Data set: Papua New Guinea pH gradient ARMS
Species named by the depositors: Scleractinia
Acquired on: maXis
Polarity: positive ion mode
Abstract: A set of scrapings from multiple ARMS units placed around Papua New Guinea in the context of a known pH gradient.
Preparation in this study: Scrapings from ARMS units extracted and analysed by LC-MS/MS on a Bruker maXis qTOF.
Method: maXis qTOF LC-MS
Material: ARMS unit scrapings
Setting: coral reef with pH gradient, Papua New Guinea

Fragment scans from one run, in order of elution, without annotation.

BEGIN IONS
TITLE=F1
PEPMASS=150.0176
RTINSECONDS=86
92.902 33
116.929 37
117.935 30
127.990 37
131.949 29
133.008 37
134.975 32
135.104 100
136.108 66
136.943 39
END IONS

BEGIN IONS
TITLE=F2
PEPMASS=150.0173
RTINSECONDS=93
104.008 14
106.004 19
114.946 13
120.076 15
126.997 23
134.093 29
134.130 11
135.104 100
136.103 21
137.085 6
END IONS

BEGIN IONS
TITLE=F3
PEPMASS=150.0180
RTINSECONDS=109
84.956 35
95.972 60
103.052 37
107.073 37
122.102 46
124.009 30
129.021 60
130.024 33
134.100 33
135.102 100
END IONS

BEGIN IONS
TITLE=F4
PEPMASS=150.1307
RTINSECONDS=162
105.034 14
107.075 12
115.052 14
120.076 12
134.096 40
135.103 100
135.162 17
135.841 5
136.109 31
150.131 11
END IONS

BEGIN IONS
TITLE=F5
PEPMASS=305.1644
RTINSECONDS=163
107.050 87
130.049 74
131.000 83
136.926 78
187.034 100
189.048 92
195.882 82
205.920 94
208.939 90
260.905 83
END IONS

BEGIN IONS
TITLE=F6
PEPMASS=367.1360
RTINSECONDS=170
131.005 22
145.019 48
163.022 25
189.045 100
207.048 32
233.069 62
251.081 32
277.092 63
321.120 38
347.168 33
END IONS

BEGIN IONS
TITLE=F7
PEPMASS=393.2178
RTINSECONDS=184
123.052 88
130.914 97
140.143 90
188.860 84
210.964 93
218.919 90
236.936 100
262.928 94
324.989 88
329.955 82
END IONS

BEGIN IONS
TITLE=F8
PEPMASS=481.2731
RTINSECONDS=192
155.032 94
227.105 84
242.811 81
287.358 80
314.068 96
366.895 90
367.059 89
384.949 94
410.853 100
424.220 87
END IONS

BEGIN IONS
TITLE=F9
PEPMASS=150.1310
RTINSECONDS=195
100.930 6
104.009 8
107.077 10
118.062 7
119.076 8
120.077 8
134.096 57
135.103 100
136.102 15
137.106 8
END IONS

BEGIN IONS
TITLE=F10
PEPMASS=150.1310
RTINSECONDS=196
94.061 10
103.052 13
105.056 10
108.074 15
117.051 11
118.067 11
120.078 30
134.094 51
135.103 100
136.107 21
END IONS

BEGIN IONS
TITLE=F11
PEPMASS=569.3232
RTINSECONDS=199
115.004 69
222.899 90
251.954 86
320.890 62
327.854 71
357.370 67
367.215 62
376.185 62
455.409 66
532.083 100
END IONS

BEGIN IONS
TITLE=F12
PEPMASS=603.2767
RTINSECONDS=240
209.082 11
213.066 12
294.187 7
301.123 9
313.126 100
314.134 15
330.940 9
349.201 7
501.361 7
509.805 8
END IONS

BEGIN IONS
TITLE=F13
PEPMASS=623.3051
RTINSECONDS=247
143.094 10
145.052 10
145.099 10
147.118 15
163.058 9
171.119 9
189.128 11
207.138 43
281.172 100
282.176 24
END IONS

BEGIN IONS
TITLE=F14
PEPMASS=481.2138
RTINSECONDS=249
139.070 84
277.094 100
291.968 75
308.956 91
319.144 80
368.990 74
382.052 94
392.923 93
435.193 75
437.200 88
END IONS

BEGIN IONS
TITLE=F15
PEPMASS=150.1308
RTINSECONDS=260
107.076 12
108.078 6
113.966 8
116.054 7
117.072 7
120.079 20
121.084 13
134.096 49
134.947 7
135.104 100
END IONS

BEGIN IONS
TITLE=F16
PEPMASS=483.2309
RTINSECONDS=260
193.120 59
194.928 56
235.058 55
260.918 52
321.167 100
337.009 55
343.954 55
365.124 59
397.108 57
481.236 73
END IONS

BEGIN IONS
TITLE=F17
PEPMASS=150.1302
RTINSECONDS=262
91.055 6
105.054 6
108.076 5
108.910 6
115.050 6
120.079 24
134.095 55
135.103 100
137.097 6
147.018 5
END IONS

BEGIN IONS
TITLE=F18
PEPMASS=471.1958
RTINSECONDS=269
281.099 100
282.095 37
283.103 20
299.115 29
324.907 25
336.199 24
367.129 33
369.947 20
385.145 23
471.189 30
END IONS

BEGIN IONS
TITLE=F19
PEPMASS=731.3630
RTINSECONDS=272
325.118 100
441.857 77
480.018 76
507.218 79
507.815 69
514.379 73
518.894 73
537.920 70
583.275 77
729.359 84
END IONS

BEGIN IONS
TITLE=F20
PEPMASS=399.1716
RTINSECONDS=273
144.983 20
195.062 69
196.072 20
209.078 85
210.086 28
213.075 49
214.065 20
295.114 100
296.115 32
299.111 34
END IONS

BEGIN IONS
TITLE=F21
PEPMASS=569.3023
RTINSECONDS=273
241.062 17
301.208 18
358.929 17
400.197 18
407.218 22
419.156 21
500.220 18
510.235 17
512.819 18
567.275 100
END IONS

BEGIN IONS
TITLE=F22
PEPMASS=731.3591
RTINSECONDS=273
184.074 79
309.111 79
325.125 96
333.126 80
350.086 84
421.016 100
431.312 71
551.876 76
579.786 77
590.203 74
END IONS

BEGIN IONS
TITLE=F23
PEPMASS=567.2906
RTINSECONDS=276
107.969 57
191.096 63
237.092 56
251.162 56
283.123 100
309.132 56
361.354 69
393.307 69
409.100 60
469.191 72
END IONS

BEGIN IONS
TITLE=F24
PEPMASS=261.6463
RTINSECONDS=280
95.083 81
123.076 85
124.007 87
150.975 93
187.095 100
194.071 97
210.219 85
212.052 83
216.232 93
250.116 83
END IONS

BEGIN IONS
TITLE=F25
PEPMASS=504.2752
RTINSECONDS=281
200.957 79
272.969 97
275.058 89
315.099 77
359.122 88
416.236 93
451.757 100
478.273 86
486.247 97
496.289 78
END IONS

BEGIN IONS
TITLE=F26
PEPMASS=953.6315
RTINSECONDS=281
467.339 14
488.298 100
489.299 59
490.305 21
510.276 9
775.146 8
798.570 10
868.981 8
892.173 8
953.622 16
END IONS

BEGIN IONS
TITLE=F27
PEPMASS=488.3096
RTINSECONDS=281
183.120 12
310.957 12
319.237 18
337.287 12
413.267 52
414.272 31
415.281 24
456.250 19
470.288 100
471.292 26
END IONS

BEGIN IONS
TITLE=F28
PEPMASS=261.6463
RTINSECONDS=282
115.983 100
178.078 72
184.929 76
195.117 79
198.114 100
214.022 96
215.115 72
227.147 78
229.011 74
243.208 74
END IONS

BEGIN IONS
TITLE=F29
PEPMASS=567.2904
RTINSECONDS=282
161.135 34
184.074 100
331.204 36
355.187 32
397.137 32
455.195 32
476.090 33
483.215 34
497.225 39
545.248 34
END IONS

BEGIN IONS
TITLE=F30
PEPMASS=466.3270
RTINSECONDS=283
135.112 22
158.079 32
199.144 27
209.132 44
227.144 33
229.155 37
319.242 65
337.251 95
338.258 31
412.284 100
END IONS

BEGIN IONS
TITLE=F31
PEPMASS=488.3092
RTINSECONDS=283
171.154 100
173.081 68
201.120 70
244.915 73
269.112 66
271.117 92
273.099 69
273.895 68
303.961 70
364.847 92
END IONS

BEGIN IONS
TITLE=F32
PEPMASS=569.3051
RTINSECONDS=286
104.106 59
149.066 55
174.104 100
246.937 54
304.912 60
355.938 58
399.225 58
407.234 54
455.019 54
567.281 55
END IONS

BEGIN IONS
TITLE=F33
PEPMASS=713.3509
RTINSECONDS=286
227.087 70
277.223 62
288.925 100
299.191 67
304.231 69
351.256 71
369.266 69
410.046 64
418.875 67
711.325 64
END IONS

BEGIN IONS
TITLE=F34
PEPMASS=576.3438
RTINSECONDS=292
104.105 55
184.075 100
185.078 19
209.118 17
288.909 19
318.875 17
360.979 18
375.912 21
445.210 19
517.249 21
END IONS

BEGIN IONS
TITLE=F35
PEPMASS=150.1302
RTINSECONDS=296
102.041 7
117.067 8
120.083 13
121.088 13
122.096 10
134.095 100
135.103 86
135.132 7
136.107 12
150.127 16
END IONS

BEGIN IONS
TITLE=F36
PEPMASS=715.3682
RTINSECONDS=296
104.106 86
178.051 77
233.076 100
251.076 92
296.217 77
305.903 77
405.216 77
409.877 92
436.859 75
568.085 77
END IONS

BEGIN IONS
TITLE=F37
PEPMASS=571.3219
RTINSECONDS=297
108.089 83
185.118 81
246.094 78
248.924 100
265.183 94
305.072 77
358.915 78
390.239 78
410.253 77
568.324 86
END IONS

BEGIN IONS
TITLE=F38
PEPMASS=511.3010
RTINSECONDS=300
133.102 32
145.102 34
159.114 44
161.132 32
173.132 71
213.164 32
239.181 62
257.189 100
349.237 42
492.336 33
END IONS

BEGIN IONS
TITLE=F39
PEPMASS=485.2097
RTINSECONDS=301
195.061 26
209.078 37
213.073 50
281.095 24
295.112 100
296.118 30
299.107 79
381.150 36
382.158 21
385.148 35
END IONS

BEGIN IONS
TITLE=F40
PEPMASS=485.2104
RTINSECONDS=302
195.061 38
209.076 71
213.073 41
281.097 28
295.117 100
296.117 33
299.108 98
347.157 31
381.149 88
385.138 35
END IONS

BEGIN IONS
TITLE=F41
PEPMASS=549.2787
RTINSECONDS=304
147.107 77
171.101 89
206.930 92
213.137 70
267.151 73
283.116 76
307.939 72
339.061 95
374.689 84
433.276 100
END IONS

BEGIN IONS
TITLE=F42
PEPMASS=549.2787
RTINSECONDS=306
109.099 91
155.089 89
259.195 82
277.214 97
366.872 82
379.141 79
384.028 86
387.211 83
423.847 77
486.266 100
END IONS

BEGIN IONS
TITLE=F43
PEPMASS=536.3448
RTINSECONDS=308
104.106 47
104.126 8
105.106 9
184.073 100
251.101 9
258.107 8
262.926 15
267.205 8
335.249 16
518.327 41
END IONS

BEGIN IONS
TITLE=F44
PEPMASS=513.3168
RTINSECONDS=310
105.068 19
133.102 16
135.118 16
147.116 24
161.136 15
231.212 13
241.195 22
259.205 100
260.210 13
351.250 33
END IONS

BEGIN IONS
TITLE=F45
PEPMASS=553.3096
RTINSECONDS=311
117.955 52
259.073 40
282.896 37
367.254 41
381.198 48
415.875 43
441.277 38
491.543 43
494.322 39
551.282 100
END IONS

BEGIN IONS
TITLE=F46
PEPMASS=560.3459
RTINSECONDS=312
104.106 38
184.072 100
185.081 6
186.080 7
253.190 6
329.160 6
381.178 6
542.318 18
543.340 11
544.352 9
END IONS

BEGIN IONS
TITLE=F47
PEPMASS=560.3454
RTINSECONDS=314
104.103 48
107.966 17
135.081 16
158.964 32
184.073 100
258.110 15
275.203 30
298.066 17
471.267 24
542.311 21
END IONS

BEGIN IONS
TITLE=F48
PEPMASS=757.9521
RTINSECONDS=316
172.096 32
273.147 18
301.203 17
354.206 20
372.211 68
373.213 30
453.268 23
471.279 100
472.284 32
524.294 22
END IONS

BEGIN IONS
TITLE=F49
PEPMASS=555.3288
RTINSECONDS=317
104.104 100
132.098 33
184.072 63
293.132 44
317.140 35
356.892 38
428.230 33
443.256 34
497.215 38
552.278 54
END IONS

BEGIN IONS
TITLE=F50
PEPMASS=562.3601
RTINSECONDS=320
104.108 78
123.941 15
166.066 15
184.073 100
246.119 17
347.173 15
362.282 15
387.080 16
389.217 15
544.339 24
END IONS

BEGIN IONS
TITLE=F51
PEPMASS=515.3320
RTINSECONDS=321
149.132 19
159.117 21
243.211 27
261.221 100
277.216 19
315.228 19
347.235 20
351.248 19
396.862 22
415.228 29
END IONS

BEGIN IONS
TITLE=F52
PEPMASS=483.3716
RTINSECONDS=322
113.040 7
137.092 9
197.199 22
281.257 100
282.262 17
367.276 9
393.296 6
451.333 73
452.335 32
453.342 7
END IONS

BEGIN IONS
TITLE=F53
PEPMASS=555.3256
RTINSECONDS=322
203.055 53
207.139 47
267.947 47
270.134 52
299.084 43
324.888 43
398.887 48
432.858 48
450.120 45
553.301 100
END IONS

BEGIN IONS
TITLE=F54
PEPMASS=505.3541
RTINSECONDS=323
198.941 14
207.176 14
259.090 19
327.206 17
337.978 14
353.155 22
371.023 17
459.295 20
473.312 100
474.320 48
END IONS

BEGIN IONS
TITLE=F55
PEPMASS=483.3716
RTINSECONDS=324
95.085 20
113.038 22
137.091 13
197.199 41
278.040 14
281.257 100
282.261 24
451.334 52
452.331 19
481.185 13
END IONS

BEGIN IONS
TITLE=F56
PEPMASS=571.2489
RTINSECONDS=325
195.063 48
209.077 18
213.075 22
281.096 30
295.116 76
299.109 38
381.147 100
385.148 30
409.258 20
467.189 52
END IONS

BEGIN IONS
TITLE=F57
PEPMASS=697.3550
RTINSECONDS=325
107.968 77
184.064 79
241.189 100
259.077 81
353.270 76
357.912 73
366.888 92
437.081 95
468.885 77
540.875 73
END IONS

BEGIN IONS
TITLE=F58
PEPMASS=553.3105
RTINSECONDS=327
155.072 83
171.110 83
233.189 80
262.927 100
305.104 80
308.975 80
309.129 91
367.170 76
536.196 91
551.283 97
END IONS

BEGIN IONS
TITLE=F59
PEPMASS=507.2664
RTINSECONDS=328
174.112 56
246.147 68
293.069 56
311.113 56
362.877 59
372.049 61
372.237 57
403.893 53
411.213 68
505.339 100
END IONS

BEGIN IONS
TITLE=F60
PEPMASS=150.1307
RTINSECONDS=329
115.053 4
119.070 4
120.078 15
121.087 5
122.096 4
134.095 49
135.103 100
136.108 11
148.113 5
150.128 16
END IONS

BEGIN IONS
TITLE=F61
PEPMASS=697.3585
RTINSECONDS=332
107.965 53
150.065 46
288.923 45
333.211 48
356.912 100
501.936 40
535.276 40
564.791 45
606.151 39
695.378 48
END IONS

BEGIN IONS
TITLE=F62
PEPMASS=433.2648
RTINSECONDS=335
165.049 59
212.076 64
251.095 64
267.092 85
269.096 64
284.115 68
303.881 79
313.937 59
333.162 100
389.232 60
END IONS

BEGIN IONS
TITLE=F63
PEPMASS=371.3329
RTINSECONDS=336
148.943 20
158.967 18
165.126 16
175.106 17
183.060 18
202.993 18
265.137 19
267.119 18
268.262 100
269.262 43
END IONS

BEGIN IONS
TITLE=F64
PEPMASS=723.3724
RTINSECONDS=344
153.027 73
269.164 75
276.217 100
277.055 82
350.190 79
361.161 73
437.193 84
503.300 81
542.834 88
703.122 78
END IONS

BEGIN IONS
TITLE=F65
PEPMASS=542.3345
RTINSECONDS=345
104.103 11
141.076 11
184.073 100
194.934 10
230.112 11
304.066 11
416.866 11
424.483 12
451.499 10
481.240 17
END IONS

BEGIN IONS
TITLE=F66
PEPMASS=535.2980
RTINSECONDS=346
154.936 68
260.087 72
262.921 100
273.104 92
293.136 76
385.262 68
399.931 69
479.248 79
481.359 80
503.305 91
END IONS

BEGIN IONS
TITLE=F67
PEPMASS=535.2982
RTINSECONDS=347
158.995 49
194.118 38
198.899 38
218.150 42
253.146 40
259.082 100
276.141 39
361.676 44
381.199 59
460.290 40
END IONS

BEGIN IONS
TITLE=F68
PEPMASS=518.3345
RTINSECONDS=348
104.106 46
151.032 10
184.073 100
185.080 21
258.103 9
279.179 12
332.876 9
335.260 10
369.186 10
374.278 11
END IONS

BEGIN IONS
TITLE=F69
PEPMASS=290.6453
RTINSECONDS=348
104.105 45
135.012 18
147.114 26
158.033 16
177.052 18
181.030 17
184.072 100
195.106 19
244.031 18
248.968 16
END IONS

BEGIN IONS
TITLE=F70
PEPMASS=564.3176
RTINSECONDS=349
104.105 35
146.979 25
177.070 15
232.924 16
393.069 14
505.228 100
506.231 34
506.799 15
507.241 26
548.365 14
END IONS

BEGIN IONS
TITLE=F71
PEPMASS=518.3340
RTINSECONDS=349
104.106 38
109.097 9
175.145 8
184.073 100
189.090 8
429.260 25
430.259 10
457.235 9
457.265 13
500.312 13
END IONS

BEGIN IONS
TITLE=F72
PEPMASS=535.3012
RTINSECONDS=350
127.006 56
175.076 52
189.038 51
215.047 65
339.909 55
370.134 66
401.910 53
447.298 54
497.329 100
533.266 54
END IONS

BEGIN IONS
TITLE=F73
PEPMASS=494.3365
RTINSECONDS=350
104.053 8
104.106 17
161.137 7
184.072 100
185.076 10
236.148 30
312.267 7
476.316 8
476.332 7
494.336 25
END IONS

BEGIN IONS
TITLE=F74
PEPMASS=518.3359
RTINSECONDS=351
104.105 100
156.144 21
184.071 81
258.106 31
353.141 21
429.269 24
430.270 28
457.229 29
458.227 34
500.325 22
END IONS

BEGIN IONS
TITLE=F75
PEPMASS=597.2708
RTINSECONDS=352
158.994 37
201.007 24
275.044 39
293.057 53
311.064 23
315.160 100
337.281 27
375.245 30
551.256 36
597.274 28
END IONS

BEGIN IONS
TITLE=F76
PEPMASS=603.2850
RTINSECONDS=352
98.007 18
149.018 22
262.918 18
334.240 19
348.242 24
375.252 68
376.256 29
535.289 100
536.287 69
539.053 16
END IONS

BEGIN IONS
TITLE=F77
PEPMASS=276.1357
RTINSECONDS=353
105.070 31
119.089 34
131.000 100
147.031 47
149.008 32
161.134 33
173.131 46
191.025 27
203.016 42
212.945 48
END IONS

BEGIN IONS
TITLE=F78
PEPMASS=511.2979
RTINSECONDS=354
164.110 85
175.148 72
185.138 83
241.191 93
259.202 100
282.157 73
342.893 73
415.158 83
469.302 73
497.860 89
END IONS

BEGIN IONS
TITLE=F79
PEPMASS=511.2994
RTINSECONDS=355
177.126 74
213.169 100
246.859 76
254.904 74
267.144 86
317.179 84
328.143 82
351.211 80
381.886 80
383.264 82
END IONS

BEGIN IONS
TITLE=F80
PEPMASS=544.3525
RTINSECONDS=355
104.104 17
143.852 18
184.073 100
185.074 13
211.088 17
356.193 14
366.159 15
395.196 14
454.005 14
458.857 13
END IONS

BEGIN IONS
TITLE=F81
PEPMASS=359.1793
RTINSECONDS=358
154.095 50
159.001 56
191.044 51
220.935 61
228.060 100
230.061 54
248.175 56
311.060 64
339.071 59
357.196 73
END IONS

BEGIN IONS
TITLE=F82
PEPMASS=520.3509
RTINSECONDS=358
124.998 7
179.178 7
184.074 100
185.074 14
246.229 7
268.125 7
317.117 6
405.262 6
453.164 6
483.292 6
END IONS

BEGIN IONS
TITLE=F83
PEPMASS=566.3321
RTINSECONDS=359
105.110 32
146.982 73
158.968 36
184.076 28
220.036 18
283.218 18
361.268 32
507.247 100
508.254 56
566.326 17
END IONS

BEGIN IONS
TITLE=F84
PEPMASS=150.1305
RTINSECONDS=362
91.052 6
94.075 4
103.055 4
106.062 7
107.080 7
115.053 7
120.079 26
134.096 56
135.103 100
136.109 12
END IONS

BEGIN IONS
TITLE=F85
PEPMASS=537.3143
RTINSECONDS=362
141.042 73
190.161 72
194.939 72
203.058 80
282.899 71
347.143 97
351.678 79
479.191 77
494.122 96
535.262 100
END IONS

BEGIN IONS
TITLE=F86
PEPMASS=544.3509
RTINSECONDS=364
104.105 25
124.999 3
181.031 4
184.073 100
185.076 5
258.114 4
455.276 5
483.253 5
485.252 4
526.328 7
END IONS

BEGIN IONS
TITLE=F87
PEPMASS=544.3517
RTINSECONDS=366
104.107 57
170.057 32
184.073 100
289.133 24
359.197 26
360.209 21
399.186 21
483.250 24
515.234 25
526.326 36
END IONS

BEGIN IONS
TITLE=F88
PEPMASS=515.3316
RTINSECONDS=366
135.117 23
147.116 23
149.132 23
159.118 31
161.131 15
187.153 20
233.219 26
243.204 25
261.219 100
513.300 18
END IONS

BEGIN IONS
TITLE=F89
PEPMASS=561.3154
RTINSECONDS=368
184.068 100
262.925 62
339.194 99
341.188 62
342.196 68
346.209 61
347.202 54
391.131 61
442.879 57
559.307 60
END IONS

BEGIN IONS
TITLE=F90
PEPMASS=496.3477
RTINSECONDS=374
104.105 74
105.108 17
158.962 18
184.072 100
185.072 20
192.935 20
237.917 17
240.244 18
408.300 17
478.329 20
END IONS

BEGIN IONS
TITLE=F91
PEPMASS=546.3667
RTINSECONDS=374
104.106 49
104.136 6
143.097 6
166.059 9
184.073 100
185.077 7
258.111 14
363.291 10
469.267 6
528.341 8
END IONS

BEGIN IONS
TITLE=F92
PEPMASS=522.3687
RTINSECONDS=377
104.102 13
183.047 13
184.072 100
185.072 20
207.108 12
236.147 13
267.079 22
288.940 12
296.153 14
399.998 14
END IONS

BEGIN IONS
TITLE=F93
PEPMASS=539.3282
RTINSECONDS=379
107.079 96
168.072 90
185.047 81
197.095 100
228.060 84
301.025 94
377.267 94
387.247 85
410.848 88
499.284 85
END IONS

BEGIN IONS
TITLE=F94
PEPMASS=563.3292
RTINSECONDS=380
246.047 83
286.000 100
288.917 84
300.994 86
345.203 83
381.170 95
397.077 94
447.186 86
518.264 100
532.878 86
END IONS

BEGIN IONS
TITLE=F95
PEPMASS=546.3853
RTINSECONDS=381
104.106 64
146.982 36
212.064 19
236.147 28
457.295 22
485.264 100
486.268 40
487.271 26
528.359 37
544.349 21
END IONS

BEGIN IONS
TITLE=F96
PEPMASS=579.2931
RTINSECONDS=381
115.037 4
149.019 4
212.981 9
230.996 8
249.003 11
341.052 5
353.266 100
354.271 29
355.277 7
395.275 6
END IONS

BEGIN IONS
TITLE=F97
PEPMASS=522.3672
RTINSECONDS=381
104.106 27
105.108 5
124.999 5
145.049 4
184.073 100
185.076 12
236.152 5
258.109 4
433.286 6
504.350 6
END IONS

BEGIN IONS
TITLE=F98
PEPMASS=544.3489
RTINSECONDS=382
104.107 39
146.980 9
185.081 9
277.217 9
278.143 10
320.253 9
339.289 23
485.261 100
486.267 30
487.257 10
END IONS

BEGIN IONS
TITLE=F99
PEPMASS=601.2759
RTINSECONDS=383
133.104 75
134.075 55
205.034 52
246.950 42
288.987 70
293.056 100
393.253 59
418.285 43
595.264 77
599.230 95
END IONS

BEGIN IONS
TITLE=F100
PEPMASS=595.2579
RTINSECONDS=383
200.945 33
246.954 59
282.983 100
300.983 32
313.215 34
331.208 37
357.017 52
459.241 35
535.229 36
577.229 43
END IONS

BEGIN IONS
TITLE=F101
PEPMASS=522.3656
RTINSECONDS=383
104.105 32
105.071 7
105.108 7
119.085 10
145.049 16
166.061 7
184.072 100
185.074 11
339.294 10
522.361 6
END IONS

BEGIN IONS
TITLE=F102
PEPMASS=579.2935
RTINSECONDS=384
205.045 9
212.985 9
230.990 12
249.000 24
295.088 9
337.225 8
341.054 13
353.265 100
354.272 48
467.313 13
END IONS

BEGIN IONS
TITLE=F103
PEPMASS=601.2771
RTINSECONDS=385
173.013 54
177.012 57
208.965 55
218.044 55
262.938 60
292.931 61
293.055 100
338.220 63
439.238 56
565.371 57
END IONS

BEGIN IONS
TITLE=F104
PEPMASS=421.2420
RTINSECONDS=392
146.981 97
147.988 9
150.136 8
164.988 10
203.043 14
221.057 37
241.186 8
321.147 100
322.148 9
336.908 9
END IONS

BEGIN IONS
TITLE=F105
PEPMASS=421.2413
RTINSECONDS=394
138.022 17
141.088 20
146.980 100
221.055 69
288.099 20
321.146 79
327.110 17
351.180 22
369.191 30
419.321 17
END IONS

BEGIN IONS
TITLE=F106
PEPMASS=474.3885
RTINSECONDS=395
113.063 16
123.941 13
144.101 11
185.138 12
236.148 100
237.152 26
253.138 13
339.191 14
389.320 11
423.164 12
END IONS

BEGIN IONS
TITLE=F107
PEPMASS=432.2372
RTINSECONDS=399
147.072 36
158.960 33
161.094 38
333.179 48
363.187 100
375.181 44
385.064 36
396.259 67
414.228 33
430.333 59
END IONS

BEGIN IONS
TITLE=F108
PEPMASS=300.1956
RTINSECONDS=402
97.989 21
156.035 100
161.095 19
171.076 24
171.118 19
178.177 21
187.152 20
201.132 22
208.103 20
282.197 20
END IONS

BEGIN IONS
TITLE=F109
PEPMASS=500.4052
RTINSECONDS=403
142.136 11
205.199 12
210.207 13
236.147 100
237.154 14
287.774 11
329.215 16
339.303 14
482.390 25
483.326 11
END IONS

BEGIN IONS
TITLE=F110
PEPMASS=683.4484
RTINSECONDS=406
203.078 43
226.955 47
288.145 45
301.129 51
349.241 50
373.237 100
374.233 46
463.211 42
519.157 64
541.350 45
END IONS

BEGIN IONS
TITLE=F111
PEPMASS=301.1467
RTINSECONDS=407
97.027 22
102.966 22
112.021 23
117.019 19
131.002 100
149.013 27
151.015 22
156.034 23
158.994 34
219.015 20
END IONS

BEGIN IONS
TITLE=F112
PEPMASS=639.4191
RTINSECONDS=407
121.104 17
165.091 17
174.144 16
183.126 16
259.159 16
303.216 15
373.230 22
471.327 17
549.353 32
639.411 100
END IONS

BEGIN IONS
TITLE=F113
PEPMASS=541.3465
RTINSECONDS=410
133.088 100
149.091 66
177.018 75
200.948 70
287.085 81
293.917 97
342.682 92
405.874 68
538.244 84
538.304 82
END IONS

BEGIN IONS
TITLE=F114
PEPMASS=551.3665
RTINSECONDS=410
173.084 64
282.103 71
300.922 70
323.155 75
342.130 72
354.888 63
381.124 80
399.099 75
439.268 100
549.372 82
END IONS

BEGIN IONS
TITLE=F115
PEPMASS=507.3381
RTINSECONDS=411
177.089 40
220.934 100
241.140 45
261.189 51
301.907 45
310.891 41
341.968 52
371.158 48
373.245 48
446.107 45
END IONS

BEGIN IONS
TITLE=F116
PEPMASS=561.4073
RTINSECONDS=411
135.047 77
158.962 100
169.062 83
173.084 89
220.931 83
226.962 86
270.306 82
282.919 83
360.946 85
476.160 86
END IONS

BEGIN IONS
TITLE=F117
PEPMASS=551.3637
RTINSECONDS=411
132.990 99
147.081 81
173.063 88
187.111 69
379.279 93
483.291 78
519.276 100
532.300 78
548.260 90
549.411 72
END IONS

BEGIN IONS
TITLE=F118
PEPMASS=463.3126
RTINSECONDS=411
137.062 55
142.966 62
205.114 80
224.146 63
262.915 100
292.891 74
360.168 74
373.370 66
393.209 55
461.291 57
END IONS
